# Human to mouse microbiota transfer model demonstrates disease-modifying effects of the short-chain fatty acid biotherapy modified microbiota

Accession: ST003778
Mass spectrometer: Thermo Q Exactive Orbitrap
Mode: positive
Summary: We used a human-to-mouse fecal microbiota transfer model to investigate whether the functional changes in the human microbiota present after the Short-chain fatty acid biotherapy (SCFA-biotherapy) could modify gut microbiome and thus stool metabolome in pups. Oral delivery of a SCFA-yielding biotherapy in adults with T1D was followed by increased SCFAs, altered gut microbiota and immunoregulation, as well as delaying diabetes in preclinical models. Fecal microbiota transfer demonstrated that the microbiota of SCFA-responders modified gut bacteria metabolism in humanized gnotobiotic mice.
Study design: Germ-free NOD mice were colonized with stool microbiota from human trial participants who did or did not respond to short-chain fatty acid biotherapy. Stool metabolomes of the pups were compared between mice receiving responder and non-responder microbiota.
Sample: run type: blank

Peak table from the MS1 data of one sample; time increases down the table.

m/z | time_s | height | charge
100.1121 | 727 | 1.7e5 | -
456.3533 | 727 | 1.4e5 | -
186.9570 | 727 | 1.3e5 | -
202.1190 | 727 | 1.3e5 | -
106.0864 | 727 | 1.2e5 | -
204.1239 | 727 | 1.0e5 | -
275.1737 | 727 | 9.7e4 | -
549.8694 | 728 | 2.1e5 | -
257.1002 | 728 | 1.8e5 | -
209.1655 | 728 | 1.7e5 | -
342.1345 | 728 | 1.2e5 | -
90.0551 | 728 | 1.0e5 | -
105.0426 | 729 | 2.0e5 | -
363.2452 | 729 | 1.2e5 | -
185.1288 | 729 | 1.1e5 | -
202.1921 | 729 | 8.6e4 | -
727.8207 | 730 | 2.5e5 | -
579.8659 | 730 | 2.4e5 | -
862.8123 | 730 | 2.3e5 | -
212.0564 | 730 | 1.9e5 | -
404.2343 | 730 | 1.5e5 | -
1105.7446 | 730 | 1.4e5 | -
300.7057 | 730 | 1.3e5 | -
137.0601 | 730 | 1.2e5 | -
255.2184 | 730 | 9.7e4 | -
376.8590 | 730 | 9.1e4 | -
128.9162 | 731 | 2.6e5 | -
152.1281 | 731 | 1.1e5 | -
228.1233 | 731 | 9.0e4 | -
134.0814 | 732 | 2.5e5 | -
873.8030 | 732 | 1.5e5 | -
373.2585 | 732 | 1.1e5 | -
342.8862 | 732 | 8.9e4 | -
372.2499 | 733 | 1.4e5 | -
313.1762 | 733 | 1.4e5 | -
212.1169 | 734 | 3.2e5 | -
322.1079 | 734 | 2.0e5 | -
413.8613 | 734 | 1.9e5 | -
621.3837 | 734 | 1.8e5 | -
237.1799 | 734 | 1.4e5 | -
464.3352 | 734 | 2.6e5 | -
157.1167 | 734 | 1.7e5 | -
309.1578 | 734 | 1.5e5 | -
144.9765 | 734 | 1.3e5 | -
658.7767 | 734 | 1.2e5 | -
409.2314 | 734 | 1.1e5 | -
611.8673 | 734 | 9.4e4 | -
334.8662 | 735 | 2.3e5 | -
132.9650 | 735 | 1.6e5 | -
717.8328 | 735 | 1.5e5 | -
499.3291 | 735 | 1.2e5 | -
946.7945 | 736 | 2.4e5 | -
360.2561 | 736 | 1.6e5 | -
276.9151 | 736 | 1.6e5 | -
342.2653 | 736 | 1.4e5 | -
254.1249 | 736 | 1.2e5 | -
508.8477 | 737 | 4.3e5 | -
236.9225 | 737 | 2.7e5 | -
212.1288 | 737 | 2.4e5 | -
1094.7507 | 737 | 1.5e5 | -
398.8853 | 737 | 1.5e5 | -
696.8210 | 737 | 1.4e5 | -
86.0601 | 737 | 1.2e5 | -
212.0153 | 737 | 9.4e4 | -
161.0636 | 738 | 3.2e5 | -
128.9154 | 738 | 2.8e5 | -
213.1786 | 738 | 1.8e5 | -
354.8768 | 738 | 1.4e5 | -
166.9755 | 739 | 4.0e5 | -
398.8413 | 739 | 1.3e5 | -
253.0820 | 739 | 1.1e5 | -
123.0969 | 740 | 2.5e5 | -
864.7856 | 740 | 1.6e5 | -
168.9708 | 740 | 1.5e5 | -
265.2391 | 740 | 1.4e5 | -
300.7061 | 740 | 1.3e5 | -
238.1443 | 740 | 1.0e5 | -
546.7952 | 740 | 9.8e4 | -
228.1348 | 740 | 8.8e4 | -
208.0571 | 741 | 3.4e5 | -
601.8482 | 741 | 2.7e5 | -
340.2264 | 741 | 1.8e5 | -
244.2023 | 741 | 1.4e5 | -
155.1183 | 741 | 1.3e5 | -
106.0864 | 741 | 1.2e5 | -
354.2395 | 741 | 1.0e5 | -
464.8498 | 741 | 1.0e5 | 3
831.8125 | 742 | 1.8e5 | -
360.1824 | 742 | 1.3e5 | -
285.2416 | 743 | 2.2e5 | -
120.9406 | 743 | 1.6e5 | -
123.1034 | 743 | 1.3e5 | -
170.1292 | 743 | 1.3e5 | -
171.1208 | 743 | 1.2e5 | -
720.7755 | 743 | 1.1e5 | -
139.1195 | 743 | 8.8e4 | -
113.0711 | 743 | 8.7e4 | -
332.8694 | 744 | 1.8e5 | -
340.7837 | 744 | 1.4e5 | -
274.0287 | 744 | 1.2e5 | -
137.0601 | 744 | 1.0e5 | -
147.9840 | 744 | 8.6e4 | -
778.8313 | 745 | 4.7e5 | -
1074.7406 | 745 | 1.5e5 | -
362.0233 | 745 | 1.4e5 | -
254.1249 | 745 | 1.4e5 | -
158.0815 | 745 | 1.3e5 | -
237.1797 | 745 | 1.3e5 | -
114.0664 | 745 | 1.3e5 | -
210.1495 | 745 | 1.1e5 | -
142.1226 | 745 | 1.0e5 | -
376.8604 | 745 | 9.7e4 | -
125.0712 | 745 | 9.2e4 | -
169.9500 | 746 | 3.4e5 | -
842.8033 | 746 | 3.3e5 | -
340.2173 | 746 | 2.9e5 | -
760.7923 | 746 | 1.8e5 | -
352.7547 | 746 | 1.6e5 | -
314.9035 | 746 | 1.6e5 | -
452.3564 | 746 | 1.3e5 | -
528.8897 | 746 | 1.3e5 | -
158.1180 | 746 | 1.1e5 | -
250.1898 | 746 | 8.6e4 | -
168.0882 | 747 | 1.7e5 | -
780.8021 | 747 | 1.6e5 | -
288.1086 | 747 | 1.1e5 | -
758.8213 | 747 | 4.0e5 | -
382.9049 | 747 | 1.6e5 | -
355.1885 | 747 | 1.4e5 | -
340.3279 | 747 | 1.3e5 | -
112.0394 | 747 | 9.5e4 | -
167.0819 | 747 | 9.1e4 | -
552.8120 | 748 | 3.6e5 | -
250.8922 | 748 | 2.4e5 | -
614.8116 | 748 | 2.3e5 | -
270.8952 | 748 | 2.3e5 | -
131.1181 | 748 | 1.8e5 | -
352.8763 | 748 | 1.4e5 | -
309.1569 | 748 | 1.3e5 | -
183.0655 | 748 | 1.1e5 | -
500.8608 | 748 | 1.1e5 | -
1052.7605 | 749 | 3.3e5 | -
530.8284 | 749 | 2.6e5 | -
252.1451 | 749 | 1.5e5 | -
165.0551 | 749 | 1.2e5 | -
239.1058 | 749 | 9.4e4 | -
738.8121 | 750 | 4.3e5 | -
225.1325 | 750 | 3.1e5 | -
579.8659 | 750 | 2.1e5 | -
226.1918 | 750 | 2.0e5 | -
251.1613 | 750 | 1.6e5 | -
100.1120 | 750 | 1.6e5 | -
317.1726 | 750 | 1.3e5 | -
196.1815 | 751 | 3.0e5 | -
193.1108 | 751 | 2.4e5 | -
948.7655 | 751 | 2.0e5 | -
581.8382 | 751 | 1.9e5 | -
404.2334 | 751 | 1.7e5 | -
186.9570 | 751 | 1.5e5 | -
145.0972 | 751 | 1.3e5 | -
801.8141 | 751 | 1.2e5 | -
612.8364 | 751 | 1.2e5 | -
107.9668 | 751 | 9.6e4 | -
275.9141 | 752 | 3.6e5 | -
527.8873 | 752 | 2.3e5 | -
229.1419 | 752 | 1.3e5 | -
316.1885 | 753 | 2.5e5 | -
294.2185 | 753 | 1.9e5 | -
462.3510 | 753 | 1.9e5 | -
663.8483 | 754 | 3.4e5 | -
341.8859 | 754 | 2.3e5 | -
873.8036 | 754 | 1.6e5 | -
915.7954 | 754 | 1.6e5 | -
300.7065 | 754 | 1.4e5 | -
354.8766 | 754 | 1.3e5 | -
318.2026 | 754 | 1.1e5 | -
92.0428 | 754 | 1.1e5 | -
193.0962 | 754 | 1.1e5 | -
212.1168 | 755 | 3.6e5 | -
244.1296 | 755 | 1.9e5 | -
979.7680 | 755 | 1.8e5 | -
212.1767 | 755 | 1.7e5 | -
465.8866 | 755 | 1.7e5 | -
202.1191 | 755 | 1.3e5 | -
1136.7417 | 756 | 3.1e5 | -
811.8033 | 756 | 2.7e5 | -
206.0413 | 756 | 2.7e5 | -
206.1655 | 756 | 2.1e5 | -
151.6259 | 757 | 4.2e5 | -
226.9370 | 757 | 4.2e5 | -
853.7943 | 757 | 3.0e5 | -
621.8569 | 757 | 2.7e5 | -
122.1208 | 757 | 2.6e5 | -
320.9045 | 757 | 2.0e5 | -
298.9229 | 757 | 1.6e5 | -
440.8299 | 757 | 1.4e5 | -
149.1176 | 757 | 1.4e5 | -
212.0686 | 757 | 1.4e5 | -
398.8846 | 757 | 1.4e5 | -
372.2500 | 757 | 1.2e5 | -
90.0550 | 757 | 9.6e4 | -
676.8119 | 758 | 3.0e5 | -
926.7856 | 758 | 2.3e5 | -
147.9983 | 758 | 1.7e5 | -
1158.7219 | 758 | 1.5e5 | -
210.1243 | 758 | 9.8e4 | -
226.9051 | 759 | 4.4e5 | -
592.8304 | 759 | 3.4e5 | -
269.1288 | 759 | 2.7e5 | -
1114.7590 | 759 | 1.8e5 | -
475.2917 | 759 | 1.4e5 | -
340.0424 | 759 | 1.3e5 | -
258.1093 | 759 | 1.2e5 | -
611.8674 | 759 | 1.2e5 | -
928.7607 | 759 | 9.6e4 | -
128.9156 | 759 | 2.9e5 | -
895.7862 | 759 | 1.9e5 | -
355.1881 | 759 | 1.8e5 | -
229.1818 | 759 | 1.5e5 | -
348.7726 | 759 | 1.0e5 | -
292.8766 | 760 | 3.9e5 | -
245.1864 | 760 | 2.6e5 | -
747.8308 | 760 | 2.5e5 | -
297.1445 | 760 | 1.4e5 | -
190.9545 | 760 | 1.4e5 | -
658.7753 | 760 | 1.3e5 | -
105.0741 | 760 | 1.2e5 | -
165.0886 | 761 | 4.2e5 | -
123.0910 | 761 | 1.8e5 | -
166.1078 | 761 | 1.4e5 | -
464.8499 | 761 | 1.1e5 | -
168.0770 | 761 | 8.8e4 | -
88.0756 | 762 | 4.0e5 | -
261.1100 | 762 | 2.5e5 | -
1010.7683 | 762 | 2.4e5 | -
272.0132 | 762 | 1.4e5 | -
398.8419 | 762 | 1.4e5 | -
145.0973 | 762 | 1.2e5 | -
150.0269 | 762 | 1.1e5 | -
128.9912 | 763 | 3.1e5 | -
170.9508 | 763 | 2.5e5 | -
1030.7771 | 763 | 2.5e5 | -
297.9220 | 763 | 2.5e5 | -
122.1189 | 763 | 2.3e5 | -
636.7926 | 763 | 1.9e5 | -
212.1761 | 763 | 1.7e5 | -
277.7309 | 763 | 1.5e5 | -
621.3838 | 763 | 1.5e5 | -
352.8761 | 763 | 1.5e5 | -
220.1336 | 763 | 1.4e5 | -
252.9171 | 763 | 1.3e5 | -
286.2132 | 763 | 9.6e4 | -
319.9037 | 764 | 2.4e5 | -
717.8321 | 764 | 2.3e5 | -
559.8572 | 764 | 1.9e5 | -
228.9017 | 764 | 1.7e5 | -
462.3504 | 764 | 1.6e5 | -
294.8738 | 764 | 1.5e5 | -
300.7066 | 764 | 1.5e5 | -
403.8855 | 764 | 1.2e5 | -
86.0965 | 764 | 1.1e5 | -
255.1461 | 766 | 2.4e5 | -
1063.7516 | 766 | 1.4e5 | -
317.1729 | 766 | 1.4e5 | -
472.3771 | 766 | 1.0e5 | -
698.7928 | 767 | 2.0e5 | -
213.1787 | 767 | 1.6e5 | -
155.1180 | 767 | 1.4e5 | -
239.1500 | 767 | 1.2e5 | -
343.1545 | 767 | 1.2e5 | -
244.2021 | 767 | 1.2e5 | -
486.8386 | 768 | 3.2e5 | -
354.8766 | 768 | 1.8e5 | -
979.7681 | 768 | 1.5e5 | -
320.9053 | 768 | 1.4e5 | -
376.8594 | 768 | 1.3e5 | -
149.1176 | 768 | 1.3e5 | -
313.1765 | 768 | 1.2e5 | -
392.2881 | 768 | 1.2e5 | -
197.1293 | 768 | 1.2e5 | -
270.1816 | 768 | 1.1e5 | -
118.0975 | 768 | 1.0e5 | -
152.0709 | 769 | 2.5e5 | -
142.0504 | 769 | 1.3e5 | -
915.7948 | 769 | 1.2e5 | -
254.1250 | 769 | 1.2e5 | -
185.1290 | 769 | 1.2e5 | -
216.1710 | 769 | 1.1e5 | -
212.1389 | 769 | 1.1e5 | -
309.1576 | 769 | 1.0e5 | -
354.2392 | 769 | 1.0e5 | -
477.3323 | 770 | 2.0e5 | -
136.9502 | 771 | 2.8e5 | -
789.8208 | 771 | 1.8e5 | -
352.8762 | 771 | 1.3e5 | -
222.1238 | 771 | 1.1e5 | -
318.2029 | 772 | 1.4e5 | -
549.8694 | 772 | 1.4e5 | -
168.0770 | 772 | 1.1e5 | -
172.0604 | 772 | 1.1e5 | -
253.1554 | 772 | 9.8e4 | -
906.7767 | 772 | 2.4e5 | -
128.9750 | 772 | 2.3e5 | -
186.9126 | 772 | 2.3e5 | -
262.1441 | 772 | 1.3e5 | -
102.0340 | 772 | 1.2e5 | -
122.5476 | 773 | 1.2e5 | -
199.1100 | 773 | 1.1e5 | -
255.1138 | 773 | 9.5e4 | -
250.1895 | 773 | 9.3e4 | -
643.8387 | 774 | 3.0e5 | -
128.9166 | 774 | 2.0e5 | -
171.1208 | 774 | 1.1e5 | -
895.7862 | 775 | 1.7e5 | -
1158.7249 | 775 | 1.6e5 | -
621.3846 | 775 | 1.3e5 | -
760.7930 | 775 | 1.3e5 | -
220.1339 | 775 | 1.0e5 | -
968.7779 | 776 | 4.0e5 | -
297.1447 | 776 | 1.3e5 | -
298.9229 | 776 | 1.1e5 | -
210.1496 | 776 | 1.1e5 | -
360.2565 | 776 | 8.8e4 | -
238.1917 | 777 | 2.7e5 | -
212.1351 | 777 | 2.0e5 | -
340.3406 | 777 | 1.7e5 | -
340.1917 | 777 | 1.6e5 | -
209.1654 | 777 | 1.6e5 | -
1074.7392 | 777 | 1.4e5 | -
226.1300 | 777 | 1.2e5 | -
189.1797 | 777 | 1.2e5 | -
105.9539 | 777 | 1.0e5 | -
158.1545 | 778 | 3.3e5 | -
1105.7404 | 778 | 1.4e5 | -
140.0344 | 778 | 1.3e5 | -
465.1869 | 778 | 1.3e5 | -
300.7066 | 778 | 1.2e5 | -
475.2918 | 778 | 1.1e5 | -
203.9562 | 779 | 3.0e5 | -
212.0617 | 779 | 2.1e5 | -
464.8389 | 779 | 1.8e5 | -
319.1689 | 779 | 1.6e5 | -
202.1922 | 779 | 1.4e5 | -
665.8225 | 779 | 1.2e5 | -
801.3116 | 779 | 1.1e5 | -
359.1832 | 779 | 1.1e5 | -
113.0905 | 779 | 9.9e4 | -
198.1859 | 779 | 9.4e4 | -
183.0656 | 779 | 9.2e4 | -
696.8196 | 780 | 1.4e5 | -
270.8956 | 780 | 1.2e5 | -
372.2502 | 780 | 1.1e5 | -
168.9216 | 780 | 1.1e5 | -
679.4522 | 780 | 1.0e5 | -
173.1167 | 780 | 1.0e5 | -
181.1087 | 780 | 9.7e4 | -
228.1230 | 781 | 1.3e5 | -
382.9051 | 781 | 9.8e4 | -
129.1025 | 781 | 9.1e4 | -
509.2771 | 781 | 8.6e4 | -
236.0730 | 782 | 4.2e5 | -
341.1514 | 782 | 3.1e5 | -
191.1055 | 783 | 1.4e5 | -
255.0982 | 783 | 1.1e5 | -
284.1972 | 783 | 9.1e4 | -
166.1079 | 783 | 9.0e4 | -
162.1122 | 784 | 2.7e5 | -
831.8128 | 784 | 1.8e5 | -
251.1616 | 784 | 1.6e5 | -
165.0551 | 784 | 1.5e5 | -
456.3521 | 784 | 1.4e5 | -
873.8031 | 784 | 1.3e5 | -
187.9455 | 784 | 9.4e4 | -
256.1655 | 784 | 8.8e4 | -
1010.7676 | 785 | 1.5e5 | -
132.0769 | 785 | 1.1e5 | -
185.1287 | 785 | 1.3e5 | -
180.1026 | 785 | 1.1e5 | -
373.2585 | 785 | 1.1e5 | -
171.1019 | 785 | 9.0e4 | -
137.9842 | 786 | 4.6e5 | -
128.9406 | 786 | 3.2e5 | -
145.1003 | 786 | 3.2e5 | -
1021.7584 | 786 | 1.4e5 | -
1094.7513 | 786 | 1.3e5 | -
257.1002 | 786 | 1.2e5 | -
225.1967 | 786 | 1.2e5 | -
340.2265 | 787 | 2.6e5 | -
258.0550 | 787 | 2.2e5 | -
128.9331 | 787 | 2.0e5 | -
413.8611 | 787 | 1.4e5 | -
130.0678 | 787 | 1.4e5 | -
255.2184 | 787 | 1.3e5 | -
234.1846 | 787 | 1.3e5 | -
131.1294 | 787 | 1.3e5 | -
462.3513 | 787 | 1.2e5 | -
173.0807 | 787 | 9.8e4 | -
271.0610 | 787 | 9.3e4 | -
172.1703 | 787 | 8.9e4 | -
220.1338 | 788 | 1.4e5 | -
